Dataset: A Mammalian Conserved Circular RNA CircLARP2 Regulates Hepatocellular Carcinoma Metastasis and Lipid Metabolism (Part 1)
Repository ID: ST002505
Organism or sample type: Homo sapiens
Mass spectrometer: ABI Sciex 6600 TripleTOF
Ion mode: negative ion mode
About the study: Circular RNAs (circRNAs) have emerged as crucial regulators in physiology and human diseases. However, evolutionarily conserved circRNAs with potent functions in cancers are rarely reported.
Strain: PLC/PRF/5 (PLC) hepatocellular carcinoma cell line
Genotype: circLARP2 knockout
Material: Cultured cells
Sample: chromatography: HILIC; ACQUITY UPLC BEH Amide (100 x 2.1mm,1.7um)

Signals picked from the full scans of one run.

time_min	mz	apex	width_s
7.87	174.982	1.1e3	4
7.87	350.931	1.0e3	7
7.87	560.075	1.0e3	3
7.88	388.936	1.9e3	7
7.88	359.031	1.9e3	3
7.88	477.543	1.7e3	2
7.88	445.015	1.6e3	9
7.88	158.926	1.4e3	6
7.88	390.890	1.4e3	6
7.88	238.892	9.4e2	6
7.89	389.043	8.0e3	9
7.89	694.971	3.5e3	4
7.89	154.976	2.9e3	8
7.89	499.020	2.6e3	7
7.89	515.011	1.7e3	5
7.89	318.096	1.1e3	5
7.89	596.988	1.0e3	6
7.90	444.956	2.2e3	8
7.90	262.962	2.1e3	4
7.90	716.954	2.0e3	5
7.90	502.920	1.4e3	9
7.90	94.980	1.3e3	21
7.91	482.960	5.7e3	7
7.91	806.994	4.4e3	5
7.91	505.976	3.2e3	5
7.91	322.045	2.7e3	6
7.91	294.993	2.7e3	9
7.91	157.126	2.0e3	5
7.91	738.937	1.2e3	4
7.91	716.969	1.2e3	5
7.91	506.971	9.6e2	3
7.92	300.052	5.9e3	6
7.92	210.999	5.2e3	14
7.92	620.044	5.1e3	3
7.92	604.064	4.3e3	7
7.92	807.005	3.8e3	5
7.92	828.976	1.3e3	6
7.92	129.020	1.2e3	5
7.92	558.055	1.1e3	9
7.92	293.998	9.6e2	4
7.92	545.170	9.2e2	8
7.93	535.036	7.5e3	7
7.93	308.975	4.6e3	12
7.93	424.981	4.4e3	5
7.93	531.007	9.8e2	5
7.95	384.981	6.2e3	17
7.95	193.023	1.5e3	6
7.95	420.997	1.2e3	12
7.95	549.048	1.0e3	6
7.96	608.085	4.9e3	7
7.96	141.020	2.6e3	8
7.96	640.139	2.3e3	5
7.96	542.926	1.5e3	5
7.97	634.070	7.3e3	3
7.97	652.047	5.1e3	4
7.97	133.017	3.0e3	6
7.97	540.047	2.8e3	11
7.97	522.950	2.7e3	10
7.97	406.005	2.7e3	6
7.97	444.949	2.1e3	5
7.97	651.091	1.9e3	3
7.97	628.075	1.8e3	5
7.97	305.016	1.6e3	7
7.97	350.947	1.4e3	3
7.97	603.006	1.3e3	7
7.97	424.071	1.3e3	5
7.97	428.988	1.3e3	6
7.97	459.033	1.3e3	5
7.97	542.940	1.1e3	5
7.97	549.012	1.1e3	3
7.98	610.106	7.6e3	3
7.98	401.738	4.7e3	7
7.98	192.024	4.6e3	4
7.98	380.017	2.3e3	8
7.98	173.104	2.3e3	3
7.98	390.036	1.3e3	5
7.98	544.930	9.6e2	8
7.99	357.000	3.0e3	6
7.99	178.882	2.3e3	7
7.99	184.041	1.8e3	9
7.99	238.893	1.8e3	4
7.99	312.943	1.2e3	6
8.01	583.046	3.0e3	4
8.01	578.204	2.2e3	4
8.01	254.988	1.9e3	4
8.01	629.056	1.8e3	3
8.01	711.057	1.8e3	3
8.01	324.030	1.1e3	10
8.02	600.997	4.7e3	4
8.02	620.053	4.4e3	8
8.02	229.016	3.8e3	8
8.02	388.939	2.8e3	8
8.02	499.062	1.2e3	4
8.03	321.072	2.2e3	3
8.03	314.901	2.0e3	6
8.03	732.051	1.9e3	3
8.03	291.968	1.7e3	6
8.03	583.090	1.1e3	7
8.03	378.973	1.0e3	6
8.03	190.425	1.0e3	7
8.03	219.174	1.0e3	4
8.03	183.040	1.0e3	10
8.03	399.987	1.0e3	4
8.04	683.171	5.6e3	4
8.04	610.120	3.7e3	4
8.04	241.056	3.4e3	6
8.04	329.015	2.2e3	3
8.04	330.054	1.6e3	6
8.04	296.870	1.3e3	8
8.04	650.109	1.0e3	4
8.05	328.048	8.1e3	5
8.05	654.097	5.1e3	4
8.05	254.913	4.8e3	11
8.05	942.135	2.9e3	4
8.05	327.053	2.5e3	3
8.05	572.147	2.0e3	6
8.05	198.916	1.7e3	15
8.05	428.017	1.6e3	7
8.05	412.880	1.3e3	6
8.06	576.029	3.5e3	5
8.06	622.066	3.3e3	5
8.06	388.058	2.7e3	6
8.06	216.930	2.4e3	7
8.06	363.034	2.1e3	10
8.06	592.020	1.3e3	3
8.06	199.003	1.0e3	8
8.06	241.008	9.6e2	5
8.07	582.114	4.4e3	3
8.07	644.160	3.5e3	5
8.07	136.966	3.2e3	7
8.07	401.732	2.7e3	9
8.07	723.037	2.7e3	4
8.07	958.111	2.3e3	3
8.07	218.945	1.6e3	5
8.07	618.099	1.6e3	9
8.07	447.061	1.6e3	5
8.07	653.582	1.6e3	4
8.07	234.942	1.3e3	3
8.07	196.893	1.2e3	7
8.07	138.017	1.1e3	9
8.09	62.964	7.7e3	16
8.09	414.845	3.6e3	6
8.09	229.008	2.5e3	9
8.09	247.036	1.6e3	11
8.09	388.946	1.4e3	6
8.09	265.147	1.4e3	6
8.09	79.956	1.4e3	4
8.09	370.932	1.2e3	3
8.09	618.091	1.1e3	5
8.09	856.187	1.1e3	3
8.10	334.878	5.7e3	9
8.10	158.926	4.9e3	11
8.10	442.015	3.7e3	6
8.10	642.073	2.1e3	3
8.10	292.922	2.0e3	5
8.10	157.123	2.0e3	39
8.10	640.137	1.2e3	5
8.10	485.962	1.2e3	4
8.10	692.009	1.1e3	4
8.10	462.094	1.0e3	5
8.10	297.982	9.8e2	6
8.11	238.891	5.0e3	6
8.11	416.976	3.1e3	5
8.11	885.115	3.0e3	5
8.11	504.943	2.5e3	5
8.11	424.991	2.5e3	5
8.11	217.006	1.7e3	10
8.11	588.922	1.3e3	4
8.11	462.102	1.2e3	5
8.11	405.132	1.2e3	5
8.11	171.136	1.0e3	6
8.12	461.149	2.1e3	4
8.12	358.091	2.1e3	3
8.12	638.037	1.3e3	7
8.12	524.917	1.2e3	5
8.13	296.982	7.6e3	11
8.13	404.134	4.6e3	5
8.13	742.070	3.7e3	3
8.13	540.055	3.0e3	12
8.13	198.919	2.0e3	7
8.13	80.963	2.0e3	10
8.13	664.111	1.3e3	6
8.13	332.020	9.6e2	5
8.14	566.047	4.5e3	6
8.14	174.946	3.4e3	13
8.14	272.002	2.6e3	5
8.14	918.332	1.2e3	3
8.14	604.063	1.1e3	7
8.14	433.119	1.1e3	5
8.15	686.040	8.1e3	4
8.15	619.123	2.6e3	4
8.15	475.987	1.3e3	7
8.15	967.286	1.2e3	5
8.15	688.007	1.0e3	4
8.15	499.096	9.7e2	3
8.16	479.143	5.0e3	5
8.16	300.045	4.2e3	6
8.16	966.269	4.2e3	3
8.16	633.127	3.7e3	4
8.16	272.090	2.3e3	3
8.16	691.114	1.7e3	4
8.16	330.055	1.5e3	5
8.16	406.999	1.1e3	6
8.16	767.252	1.1e3	3
8.16	548.110	1.1e3	6
8.16	709.116	9.8e2	5
8.18	346.056	3.6e3	40
8.18	497.099	3.4e3	6
8.18	481.976	2.6e3	5
8.18	338.047	2.3e3	9
8.18	794.213	1.9e3	5
8.18	593.132	1.9e3	5
8.18	609.224	1.7e3	3
8.18	948.336	1.2e3	3
8.18	389.040	9.4e2	3
8.18	464.020	9.2e2	10
8.19	304.060	3.3e3	13
8.19	619.132	1.7e3	5
8.19	659.057	1.2e3	11
8.19	626.151	1.0e3	7
8.19	407.077	1.0e3	6
8.20	535.086	6.5e3	3
8.20	932.342	2.1e3	3
8.20	533.174	1.7e3	5
8.20	625.158	1.3e3	5
8.21	368.060	4.7e3	28
8.21	378.011	2.2e3	13
8.21	533.167	1.1e3	6
8.21	887.110	1.1e3	8
8.22	129.019	3.6e3	38
8.22	133.013	3.4e3	11
8.22	561.075	1.9e3	10
8.22	842.121	1.1e3	7
8.23	463.101	2.6e3	7
8.24	272.091	1.9e3	7
8.24	67.019	9.9e2	17
8.24	337.038	9.9e2	6
8.26	740.189	6.2e3	3
8.26	380.015	3.2e3	9
8.26	351.106	2.3e3	17
8.26	405.000	1.5e3	5
8.26	370.089	1.5e3	5
8.26	435.118	1.4e3	4
8.26	388.123	1.3e3	9
8.26	328.165	1.0e3	9
8.27	628.156	2.7e3	10
8.27	744.145	2.6e3	12
8.27	85.030	1.6e3	22
8.27	976.340	1.5e3	3
8.27	497.096	1.4e3	7
8.27	296.038	1.1e3	16
8.28	133.014	4.1e3	80
8.28	87.009	1.8e3	19
8.28	428.079	1.4e3	15
8.28	1195.370	1.1e3	9
8.29	646.168	4.7e3	11
8.29	608.218	3.7e3	7
8.29	829.235	3.2e3	11
8.29	147.029	2.2e3	23
8.29	791.282	2.2e3	9
8.29	927.212	1.7e3	12
8.29	130.998	1.7e3	25
8.29	1110.282	1.2e3	12
8.29	195.050	1.0e3	19
8.29	167.522	1.0e3	14
8.29	152.011	9.2e2	14
8.30	122.985	3.4e3	16
8.30	608.211	3.0e3	11
8.30	1012.301	1.7e3	10
8.30	190.427	1.6e3	27
8.30	445.090	1.1e3	11
8.30	548.191	9.3e2	12
8.31	328.162	1.1e3	11
8.32	221.060	6.4e3	22
8.32	145.098	6.1e3	41
8.32	929.295	2.7e3	3
8.32	1128.324	2.6e3	3
8.32	869.281	2.0e3	3
8.32	911.288	1.4e3	3
8.33	244.059	4.3e3	15
8.33	338.987	4.2e3	8
8.33	241.059	2.8e3	11
8.36	112.011	1.6e3	5
8.38	239.016	2.0e3	29
8.38	243.082	2.1e3	8
8.38	204.036	1.4e3	6
8.38	991.501	1.2e3	2
8.38	272.086	1.1e3	4
8.39	426.026	5.2e3	7
8.42	545.176	1.6e3	6
8.42	515.161	9.3e2	4
8.43	243.027	1.3e3	33
8.43	272.089	1.1e3	8
8.43	1073.339	1.1e3	4
8.44	426.080	6.7e3	19
8.44	1091.359	2.2e3	5
8.44	1031.329	1.3e3	5
8.44	112.012	1.1e3	30
8.44	540.053	1.1e3	23
8.47	294.995	5.7e3	7
8.50	427.077	4.8e3	18
8.50	254.911	1.0e3	9
8.51	596.190	1.9e3	4
8.51	626.704	1.9e3	4
8.51	1193.381	1.1e3	5
8.54	296.982	2.0e3	10
8.57	482.102	4.6e3	36
8.57	707.226	4.4e3	3
8.57	677.216	2.6e3	2
8.57	497.101	1.5e3	31
8.57	698.219	1.4e3	5
8.58	426.022	5.1e3	10
8.58	554.122	2.2e3	20
8.58	300.051	1.8e3	13
8.58	579.029	1.3e3	18
8.58	737.236	1.3e3	3
8.58	248.026	9.3e2	5
8.59	173.104	1.5e3	37
8.60	788.263	1.4e3	3
8.61	131.082	1.4e3	61
8.61	244.061	9.6e2	4
8.66	293.996	1.8e3	30
8.66	296.986	1.5e3	6
8.69	204.033	1.5e3	19
8.69	236.903	2.9e3	29
8.70	254.912	1.5e3	21
8.72	426.026	3.4e3	6
8.73	239.020	1.7e3	5
8.73	300.049	1.4e3	14
8.74	515.294	1.5e3	10
8.75	372.974	1.6e3	13
8.77	217.003	2.3e3	52
8.77	295.996	1.5e3	15
8.77	259.023	1.1e3	14
8.78	243.029	9.7e2	5
8.79	173.104	1.2e3	34
8.80	171.139	9.3e2	34
8.80	174.947	2.9e3	47
8.80	385.008	1.3e3	34
8.81	346.056	1.7e3	12
8.81	234.913	2.6e3	21
8.81	176.934	2.1e3	11
8.83	176.937	2.2e3	8
8.83	372.969	1.9e3	22
8.83	248.022	1.3e3	19
8.86	554.123	1.0e3	4
8.87	515.291	1.6e3	6
8.87	612.148	9.9e2	8
8.88	300.049	1.4e3	23
8.88	138.020	1.0e3	68
8.90	242.081	2.3e3	5
8.92	323.030	1.2e3	4
8.93	129.019	1.8e3	43
8.93	171.141	9.9e2	7
8.94	131.082	1.1e3	5
8.94	606.075	4.5e3	7
8.96	515.293	1.3e3	13
8.97	323.028	9.9e2	10
8.98	204.033	1.6e3	37
8.98	306.076	1.2e3	41
8.98	350.102	2.9e3	7
8.98	239.016	1.9e3	34
8.98	296.038	1.1e3	3
8.99	683.269	1.9e3	12
8.99	242.081	1.8e3	6
9.00	176.936	1.1e3	7
9.00	295.992	1.1e3	2
9.01	195.049	1.2e3	2
9.01	112.012	9.4e2	32
9.02	182.060	1.3e3	3
9.02	372.971	1.7e3	9
9.03	247.040	1.2e3	46
9.03	346.059	1.4e3	5
9.03	131.084	1.1e3	1
9.05	145.098	2.5e3	13
9.07	606.072	2.7e3	3
9.07	387.118	1.6e3	23
9.07	350.105	2.5e3	2
9.07	426.023	1.4e3	11
9.07	182.059	1.3e3	31
9.07	131.083	1.0e3	11
9.09	248.024	1.1e3	15
9.09	168.043	3.8e3	28
9.09	141.017	2.6e3	12
9.09	236.989	1.0e3	13
9.10	683.264	2.1e3	4
9.10	195.050	1.2e3	34
9.10	242.082	1.5e3	1
9.11	346.056	1.4e3	18
9.12	295.993	1.2e3	5
9.12	234.914	2.4e3	21
9.12	193.024	1.8e3	31
9.13	239.020	1.5e3	2
9.13	147.030	1.1e3	23
9.14	368.060	1.4e3	17
9.14	611.150	1.4e3	2
9.16	242.080	1.7e3	13
9.17	306.077	1.3e3	4
9.17	293.996	1.8e3	4
9.17	154.948	1.6e3	14
